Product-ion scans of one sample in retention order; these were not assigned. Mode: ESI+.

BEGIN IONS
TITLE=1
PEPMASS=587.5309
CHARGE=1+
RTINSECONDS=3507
305.3257 100
569.6988 91
271.1878 19
261.1310 18
513.6091 18
133.1537 12
557.5409 12
483.2352 10
421.4383 10
186.8347 10
529.6710 9
339.2919 8
175.1183 7
523.5078 7
289.3074 7
307.3142 6
431.7216 6
161.0702 4
527.1851 4
551.5549 3
243.2302 3
END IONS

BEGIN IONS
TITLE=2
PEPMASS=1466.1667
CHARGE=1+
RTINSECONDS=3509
746.6797 100
720.6705 84
734.7374 15
760.6783 12
929.6807 9
903.8690 8
1407.2561 7
747.7832 6
719.6387 4
718.6342 2
END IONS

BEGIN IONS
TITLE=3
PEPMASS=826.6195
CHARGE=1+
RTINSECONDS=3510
184.1928 100
504.4550 29
770.6100 17
457.2164 12
402.3640 10
783.8114 8
END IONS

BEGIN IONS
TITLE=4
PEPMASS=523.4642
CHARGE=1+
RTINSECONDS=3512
523.4645 100
95.0844 68
109.0998 46
123.1152 27
211.2024 21
97.1000 19
239.2334 16
137.1306 15
111.1154 13
151.1459 5
193.1922 3
221.2231 3
125.1306 3
165.1611 3
END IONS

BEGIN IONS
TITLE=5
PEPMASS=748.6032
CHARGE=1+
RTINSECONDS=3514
183.9755 100
184.9756 27
186.0782 12
483.3991 2
END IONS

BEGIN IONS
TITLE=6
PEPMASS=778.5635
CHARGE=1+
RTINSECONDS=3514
387.2841 100
389.2990 29
294.3116 24
392.2874 23
361.2686 21
95.0843 19
119.0842 18
91.0531 17
121.0993 14
107.0841 13
93.0686 13
131.0838 12
133.0995 12
184.0709 12
105.0686 12
418.3013 11
145.0988 10
135.1151 10
320.3264 10
147.1150 7
203.1752 6
109.0999 6
415.3155 6
117.0677 5
186.0747 5
129.0535 5
157.0993 5
161.1292 4
149.1298 4
292.2976 3
464.3456 3
129.0689 3
127.9912 3
159.1139 3
97.1003 3
627.5603 3
END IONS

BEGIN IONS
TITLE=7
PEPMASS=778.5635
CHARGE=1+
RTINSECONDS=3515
392.2856 100
637.6546 47
418.2870 47
387.2486 40
760.5968 39
390.2711 25
364.2054 10
389.3420 8
361.2910 7
393.2808 4
415.3440 3
464.4270 3
394.3882 3
END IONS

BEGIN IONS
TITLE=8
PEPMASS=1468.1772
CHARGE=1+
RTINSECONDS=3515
720.6876 100
747.6555 86
721.6281 80
746.6766 76
735.7234 32
748.6222 31
930.5466 18
722.6387 18
1408.4117 17
761.6956 14
760.7925 14
734.6937 14
904.8063 14
750.0289 4
479.4467 3
806.6552 3
482.3993 3
931.8766 2
693.5859 2
832.7181 2
736.5221 2
END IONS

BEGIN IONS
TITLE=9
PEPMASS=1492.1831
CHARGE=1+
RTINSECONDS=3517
746.6338 100
747.6181 37
760.6761 17
772.6160 11
720.6041 11
929.6896 8
761.6671 5
773.6813 4
930.7396 3
721.6060 3
1433.1813 3
748.4243 3
1434.2410 3
END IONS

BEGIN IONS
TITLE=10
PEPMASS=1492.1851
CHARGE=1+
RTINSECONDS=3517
746.6150 100
760.6703 15
772.7261 15
720.6239 12
929.7781 8
747.6011 6
1433.0702 3
744.8210 3
END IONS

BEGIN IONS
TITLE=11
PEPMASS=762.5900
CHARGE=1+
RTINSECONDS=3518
184.1130 100
762.5814 16
295.3592 7
745.6355 7
744.0828 6
638.6471 4
END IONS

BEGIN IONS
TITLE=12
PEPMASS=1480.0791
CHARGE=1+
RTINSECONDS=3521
746.6469 100
734.6681 77
760.6747 34
747.7487 30
720.6945 22
748.7661 15
735.7124 15
761.7208 9
917.7050 8
721.8129 8
733.7596 7
1421.2594 6
929.9283 5
1422.1758 5
749.6555 4
943.7587 4
718.7106 4
773.6913 4
918.8162 3
930.9574 3
774.7609 3
719.6929 3
762.7233 3
722.7705 2
END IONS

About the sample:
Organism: Homo sapiens
Instrument: LTQ Orbitrap Velos
This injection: method: lipidomics LC-MS/MS, positive mode, C18 column, LTQ Orbitrap Velos; strain: Calu-3; extract: MPLEx chloroform/methanol, organic phase (lipids); treatment: pandemic H1N1 influenza virus (Cal04); time: 7 h; material: cultured lung cells, lipid extract
Dataset: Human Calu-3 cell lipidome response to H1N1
